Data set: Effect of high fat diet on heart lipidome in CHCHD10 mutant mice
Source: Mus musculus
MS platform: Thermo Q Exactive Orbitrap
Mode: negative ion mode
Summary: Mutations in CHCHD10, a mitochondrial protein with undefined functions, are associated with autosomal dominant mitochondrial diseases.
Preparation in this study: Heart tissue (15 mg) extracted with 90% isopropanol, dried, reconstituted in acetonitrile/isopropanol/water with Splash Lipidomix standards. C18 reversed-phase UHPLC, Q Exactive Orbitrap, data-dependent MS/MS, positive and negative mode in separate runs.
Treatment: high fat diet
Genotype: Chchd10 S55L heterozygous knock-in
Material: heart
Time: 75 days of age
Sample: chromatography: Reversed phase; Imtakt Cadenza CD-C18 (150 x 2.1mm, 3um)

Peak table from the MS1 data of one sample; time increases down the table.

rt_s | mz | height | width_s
342 | 665.2930 | 6.5e4 | 8
342 | 816.4869 | 6.0e4 | 8
342 | 726.3222 | 5.9e4 | 7
342 | 784.9941 | 5.3e4 | 7
342 | 604.3187 | 5.0e4 | 8
342 | 530.3256 | 5.0e4 | 9
343 | 606.3418 | 2.5e5 | 7
343 | 750.3224 | 7.7e4 | 7
343 | 534.2370 | 7.2e4 | 8
343 | 680.2413 | 5.3e4 | 9
343 | 666.3206 | 5.1e4 | 7
344 | 612.2537 | 1.3e5 | 9
344 | 522.2841 | 1.1e5 | 9
344 | 629.2466 | 9.3e4 | 8
344 | 529.3317 | 6.6e4 | 7
344 | 425.1813 | 5.4e4 | 13
344 | 628.2279 | 4.9e4 | 7
345 | 577.2764 | 2.0e5 | 8
345 | 640.3626 | 1.4e5 | 7
345 | 504.2739 | 1.2e5 | 8
345 | 337.2058 | 9.3e4 | 7
345 | 594.2652 | 9.2e4 | 7
345 | 645.2644 | 5.8e4 | 8
346 | 554.2877 | 1.7e5 | 7
346 | 643.3196 | 1.5e5 | 11
346 | 321.2435 | 9.3e4 | 8
346 | 307.1952 | 6.3e4 | 8
348 | 551.2608 | 5.4e5 | 8
348 | 568.2499 | 2.3e5 | 7
348 | 603.2325 | 9.4e4 | 8
348 | 552.3311 | 9.4e4 | 10
348 | 250.1450 | 9.0e4 | 13
348 | 541.2324 | 6.1e4 | 8
348 | 567.2330 | 5.7e4 | 6
348 | 967.5545 | 5.6e4 | 6
348 | 960.5601 | 5.5e4 | 6
348 | 279.2330 | 5.2e4 | 11
348 | 681.2183 | 4.9e4 | 8
349 | 619.2485 | 1.5e5 | 7
349 | 613.2316 | 5.8e4 | 7
